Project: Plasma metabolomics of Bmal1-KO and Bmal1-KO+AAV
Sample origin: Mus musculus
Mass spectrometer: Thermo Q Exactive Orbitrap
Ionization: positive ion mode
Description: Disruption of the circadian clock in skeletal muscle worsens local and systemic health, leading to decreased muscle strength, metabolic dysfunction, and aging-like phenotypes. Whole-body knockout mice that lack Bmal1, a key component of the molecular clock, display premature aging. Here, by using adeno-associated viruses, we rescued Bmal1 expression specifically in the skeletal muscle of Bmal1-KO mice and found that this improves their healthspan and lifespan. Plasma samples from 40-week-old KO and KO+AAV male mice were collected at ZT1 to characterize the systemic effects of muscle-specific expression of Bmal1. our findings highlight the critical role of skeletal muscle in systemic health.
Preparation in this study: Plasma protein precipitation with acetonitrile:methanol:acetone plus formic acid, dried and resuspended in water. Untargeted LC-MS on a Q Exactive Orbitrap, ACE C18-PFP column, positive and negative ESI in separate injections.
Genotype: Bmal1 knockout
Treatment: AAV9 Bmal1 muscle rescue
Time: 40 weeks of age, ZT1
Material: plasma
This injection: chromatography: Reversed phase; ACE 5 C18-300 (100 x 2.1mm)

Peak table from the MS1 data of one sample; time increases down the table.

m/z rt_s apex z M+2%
140.068 806 8.1e5 - -
156.042 806 1.5e5 - -
167.012 807 3.2e5 - -
506.359 808 1.4e5 1 -
81.521 809 2.7e5 - -
570.354 809 1.0e6 1 8
568.336 809 6.8e5 1 -
122.547 809 4.1e5 - -
592.335 809 1.9e5 1 -
292.654 809 1.3e5 2 -
193.122 809 1.2e5 - -
528.307 809 1.7e5 1 -
124.087 810 6.0e5 - -
504.307 810 2.3e5 1 -
200.200 810 1.8e5 1 -
227.200 810 3.0e5 1 -
99.512 811 1.3e5 - -
149.059 812 2.8e5 - -
89.507 812 1.2e5 - -
81.521 812 2.8e5 - -
267.646 812 2.9e5 2 -
121.028 812 1.2e5 - -
288.159 813 5.1e5 2 -
991.670 813 4.0e5 1 18
84.064 813 3.7e5 - -
280.171 813 2.9e5 1 -
296.145 813 2.0e5 2 -
123.080 813 1.3e5 - -
184.073 813 6.1e5 1 -
586.308 813 1.1e5 1 -
534.294 813 2.8e5 1 -
476.274 815 2.1e5 1 -
301.215 815 1.6e5 1 -
480.307 816 9.6e5 1 5
98.512 816 5.7e5 - -
269.209 816 1.2e5 - -
124.087 816 6.2e5 - -
81.521 816 2.7e5 - -
247.226 816 1.5e5 1 -
570.353 817 4.5e5 1 7
101.071 817 2.3e5 - -
292.654 817 2.5e5 2 -
110.522 817 1.3e5 - -
195.174 817 1.4e5 - -
167.143 817 1.7e5 1 -
111.020 818 8.3e5 - -
211.169 818 3.0e5 - -
377.205 818 1.5e5 - -
584.309 818 1.2e5 1 -
279.231 818 5.9e5 - -
352.305 818 1.5e5 1 -
247.166 818 1.4e5 - -
417.335 818 1.3e5 1 -
182.985 819 1.6e5 - -
81.521 819 2.6e5 - -
828.549 819 2.2e5 1 -
280.234 819 1.2e5 - -
808.577 819 3.7e5 1 -
112.018 819 3.2e5 - -
783.570 819 2.0e5 - -
810.596 819 1.9e5 1 -
788.607 819 1.7e5 - -
109.522 819 1.3e5 - -
140.068 819 6.5e5 1 -
780.549 819 1.9e5 1 -
149.023 820 5.2e5 1 -
279.158 820 3.6e5 1 -
167.033 820 2.7e5 1 -
197.189 821 1.9e5 1 -
337.103 821 1.2e5 - -
149.059 821 2.7e5 1 -
81.521 822 2.4e5 - -
84.064 822 3.9e5 - -
288.159 823 9.3e5 2 -
289.176 823 5.4e5 - -
819.469 823 1.5e5 - -
570.352 823 6.6e5 1 -
515.310 823 5.5e5 2 -
181.158 823 5.4e5 1 -
496.630 823 5.1e5 - -
507.321 823 2.0e5 2 -
524.298 823 1.4e5 - -
399.459 823 1.3e5 - -
276.651 823 4.5e5 - -
523.299 823 2.4e5 - -
300.683 823 1.6e5 - -
267.646 824 6.6e5 - -
296.648 824 2.3e5 - -
297.646 824 1.2e5 - -
478.332 824 2.2e5 - -
437.203 824 1.6e5 - -
814.517 824 1.5e5 - -
466.767 824 1.4e5 - -
104.103 824 1.2e5 - -
299.161 824 3.9e5 - -
317.660 824 1.2e5 - -
184.073 824 3.5e5 - -
200.172 824 2.1e5 - -
290.176 824 1.3e5 - -
296.145 824 6.7e5 - -
297.165 825 3.7e5 - -
289.678 825 3.1e5 - -
280.171 825 1.8e5 1 -
277.154 825 1.3e5 - -
423.237 825 1.3e5 - -
523.798 825 1.2e5 - -
90.526 825 5.8e5 - -
268.147 825 2.0e5 - -
84.064 825 4.0e5 - -
975.634 825 1.7e5 1 -
89.507 826 1.2e5 - -
482.314 827 1.1e5 - -
81.521 827 1.9e5 - -
111.519 827 1.6e5 - -
82.538 828 2.7e5 - -
90.526 828 7.8e5 - -
534.295 828 2.7e5 - -
81.521 828 2.4e5 - -
281.247 828 4.9e5 1 -
102.536 828 1.7e5 - -
95.044 828 1.7e5 - -
299.257 829 2.0e5 1 -
89.507 829 1.5e5 - -
125.986 829 1.4e5 - -
83.086 829 1.2e5 - -
94.045 830 9.4e5 - -
81.521 830 2.1e5 - -
828.549 830 2.0e5 - -
140.068 831 3.9e5 1 -
540.364 831 7.7e5 1 6
562.347 831 1.3e5 1 -
99.531 831 5.9e5 - -
413.228 831 3.2e5 1 -
572.369 831 2.8e5 1 9
89.507 832 1.6e5 - -
239.163 832 5.6e5 1 -
255.231 833 1.4e5 - -
560.310 834 2.6e5 1 -
279.101 834 2.8e5 1 -
289.142 834 2.0e5 - -
280.654 835 8.5e5 2 -
541.328 835 1.4e5 2 -
545.339 835 1.1e6 - -
288.640 835 5.6e5 1 10
289.659 835 2.2e5 2 -
89.507 835 1.6e5 - -
522.670 835 1.2e5 1 -
302.184 835 1.5e5 2 -
301.167 835 1.3e5 2 -
84.081 837 4.1e5 1 -
327.231 838 5.8e5 1 -
249.086 839 1.2e5 - -
572.369 839 4.6e5 1 6
89.507 839 2.0e5 - -
81.521 840 2.2e5 - -
504.341 840 1.8e5 - -
389.110 841 2.0e5 1 -
548.370 842 9.0e5 1 6
570.351 842 1.4e5 1 -
151.075 842 5.5e5 1 -
137.059 842 1.2e5 - -
284.161 842 1.5e5 1 -
209.153 842 2.5e5 1 -
151.035 842 1.3e5 - -
258.242 843 1.2e5 1 -
241.215 844 2.0e5 - -
211.169 845 1.3e5 - -
167.012 845 2.3e5 - -
600.466 845 1.7e5 1 -
485.355 845 1.3e5 2 -
468.306 845 1.2e5 1 -
237.184 846 1.5e5 - -
463.341 848 1.6e5 2 -
556.440 849 3.8e5 1 7
122.547 850 3.3e5 - -
508.375 851 7.4e5 1 -
441.328 851 2.1e5 2 -
570.351 851 6.1e5 1 7
372.309 851 2.5e5 1 -
327.077 851 1.6e5 1 -
89.507 852 2.6e5 - -
512.414 852 7.0e5 1 7
102.091 852 1.2e5 - -
119.090 852 1.8e5 - -
419.315 853 1.9e5 2 -
305.247 854 1.5e5 1 -
249.184 855 2.6e5 1 -
261.242 855 2.1e5 1 -
468.388 856 8.9e5 1 5
532.336 856 8.1e5 1 6
81.521 858 2.0e5 - -
242.283 858 1.4e5 1 -
221.117 859 5.8e5 1 -
203.106 859 1.1e5 - -
277.179 859 2.2e5 1 -
89.507 860 3.8e5 - -
213.184 860 6.4e5 1 -
195.174 860 2.3e5 1 -
429.318 860 1.3e5 1 -
407.335 860 1.2e5 1 -
732.547 860 1.2e5 - -
424.362 860 9.9e5 1 4
185.117 862 1.3e5 - -
259.190 862 1.8e5 1 -
828.549 863 3.3e5 1 -
163.075 864 1.4e5 - -
536.369 864 2.4e5 1 -
219.174 865 9.1e5 - -
380.336 865 8.3e5 1 -
89.507 865 3.8e5 - -
220.181 865 1.3e5 - -
261.242 865 1.4e5 1 -
482.323 865 2.6e5 1 -
195.122 865 2.2e5 - -
363.309 865 3.0e5 1 -
398.325 866 2.1e5 1 -
281.258 866 1.2e5 - -
644.492 866 1.2e5 1 -
269.246 867 2.0e5 1 -
90.507 869 1.4e5 - -
89.507 869 4.6e5 - -
336.309 870 4.4e5 1 -
151.096 870 4.3e5 - -
600.466 870 1.2e5 1 -
255.231 872 1.5e5 1 12
556.440 874 1.5e5 1 -
227.200 875 6.4e5 1 -
90.507 875 1.5e5 - -
89.507 876 5.0e5 - -
614.482 876 1.3e5 1 -
297.241 876 1.3e5 1 -
107.070 877 1.6e5 - -
804.550 877 1.6e5 - -
353.267 878 6.4e5 1 -
504.305 878 1.5e5 1 -
512.414 878 1.7e5 1 -
277.179 878 2.2e5 1 -
778.532 879 2.0e5 1 -
310.161 880 2.1e5 1 -
184.073 880 1.4e5 - -
89.507 880 5.6e5 - -
570.456 880 3.2e5 1 8
207.174 881 1.2e5 - -
319.283 881 2.1e5 1 -
343.153 882 5.0e5 1 -
468.388 882 2.0e5 1 -
163.075 882 8.4e5 1 -
330.335 883 4.3e5 1 -
365.134 883 1.8e5 1 -
360.179 883 1.7e5 1 -
508.339 883 1.5e5 1 -
448.341 883 1.9e5 1 -
526.430 884 6.4e5 1 6
89.507 886 6.2e5 - -
90.507 886 1.5e5 - -
100.510 886 1.3e5 - -
834.597 887 3.6e5 1 30
730.535 887 2.0e5 1 -
424.363 887 2.0e5 1 -
389.267 887 1.5e5 1 -
808.578 887 8.3e5 1 -
780.549 887 6.2e5 1 -
550.385 887 5.1e5 1 7
156.042 887 1.4e5 - -
833.585 887 1.4e5 - -
734.567 887 1.2e5 1 -
813.614 887 1.4e5 1 22
140.068 887 1.0e6 1 -
789.612 887 1.6e5 - -
223.096 887 1.2e5 - -
762.589 887 1.2e5 - -
371.357 888 3.3e5 - -
832.582 888 2.8e5 - -
99.014 888 1.6e5 - -
132.531 888 1.2e5 - -
89.507 889 7.0e5 - -
91.054 889 3.3e5 1 -
335.124 889 2.3e5 1 -
190.049 889 1.6e5 - -
301.140 889 4.3e5 - -
165.091 889 2.0e5 - -
424.340 889 7.3e5 1 6
90.507 889 1.4e5 - -
562.325 890 2.4e5 - -
275.257 890 3.1e5 - -
90.507 890 1.5e5 - -
331.675 891 2.0e5 2 -
506.363 891 1.5e5 - -
309.163 891 1.5e5 - -
90.507 891 1.4e5 - -
135.101 891 1.3e5 - -
330.674 891 2.2e5 - -
302.175 891 2.2e5 - -
380.337 891 1.5e5 1 -
524.033 891 1.2e5 - -
551.330 891 4.5e5 2 -
468.343 891 1.9e5 1 -
303.192 892 1.5e5 - -
289.647 892 1.2e5 - -
309.664 892 1.2e5 - -
281.661 893 1.6e5 2 -
320.167 893 2.0e5 - -
421.350 893 2.0e5 - -
443.334 894 2.1e5 - -
89.507 894 6.2e5 - -
90.507 894 1.4e5 - -
239.148 894 1.3e5 - -
90.507 895 1.6e5 - -
463.130 896 2.1e5 1 26
445.118 896 1.7e5 1 29
89.507 896 7.0e5 - -
336.309 896 1.6e5 1 -
329.268 896 3.5e5 1 -
311.257 896 1.7e5 1 -
84.081 897 3.3e5 - -
90.526 897 2.3e5 - -
302.656 897 1.5e5 2 -
572.367 897 5.1e5 1 -
285.289 897 1.5e5 1 -
104.107 898 1.0e6 1 -
195.122 898 3.7e5 - -
377.325 898 5.6e5 - -
399.307 898 1.5e5 - -
340.357 898 1.3e5 - -
89.507 898 6.8e5 - -
100.510 899 1.4e5 - -
99.512 899 3.8e5 - -
90.507 899 1.9e5 - -
378.328 899 1.4e5 - -
98.014 900 1.9e5 - -
403.283 901 1.7e5 1 -
154.990 902 3.8e5 - -
90.507 902 1.9e5 - -
828.548 902 1.9e5 - -
275.257 902 2.1e5 1 -
90.507 903 2.0e5 - -
778.526 903 1.7e5 - -
285.289 903 2.8e5 1 -
151.096 903 8.6e5 1 -
110.522 904 7.5e5 - -
333.299 904 4.0e5 - -
90.507 904 1.8e5 - -
146.980 904 1.8e5 - -
299.257 904 1.4e5 1 -
90.507 906 1.7e5 - -
182.985 906 9.9e5 - -
89.507 907 7.3e5 - -
141.958 907 2.5e5 - -
113.964 907 1.9e5 - -
241.215 908 2.1e5 1 -
399.306 908 1.3e5 - -
379.283 908 2.7e5 1 -
304.247 909 1.5e5 1 -
97.515 909 2.1e5 - -
403.231 909 1.8e5 - -
111.117 910 8.8e5 1 -
89.507 910 7.3e5 - -
417.335 910 2.1e5 1 -
749.529 910 1.7e5 1 -
287.221 910 1.4e5 - -
311.255 910 1.2e5 1 -
89.060 910 1.2e5 - -
107.070 910 3.4e5 - -
289.273 910 2.1e5 1 -
306.299 910 1.7e5 - -
109.023 912 5.7e5 - -
99.014 912 2.0e5 - -
144.982 912 4.1e5 - -
748.525 912 3.4e5 - -
576.401 912 1.9e5 1 -
835.600 912 1.8e5 - -
135.116 913 1.3e5 - -
225.618 914 9.1e5 2 -
140.068 914 6.3e5 1 -
246.131 914 3.0e5 2 -
247.131 914 1.9e5 2 -
121.101 914 1.2e5 - -
123.117 914 1.2e5 - -
245.226 914 7.6e5 1 -
226.618 914 2.2e5 - -
281.246 914 1.7e5 1 -
205.105 914 5.5e5 - -
382.242 914 2.2e5 2 -
217.632 914 1.2e5 2 -
90.507 915 1.7e5 - -
540.446 915 1.6e5 1 -
205.606 915 1.3e5 - -
300.289 915 1.3e5 1 -
510.390 916 2.4e5 1 -
89.507 916 6.8e5 - -
90.507 916 1.9e5 - -
280.262 917 1.9e5 1 -
89.507 917 7.4e5 - -
89.507 918 7.4e5 - -
90.507 920 2.0e5 - -
89.507 920 8.2e5 - -
496.419 920 3.6e5 1 -
90.507 923 1.6e5 - -
205.105 924 1.4e5 2 -
355.283 924 1.1e6 1 4
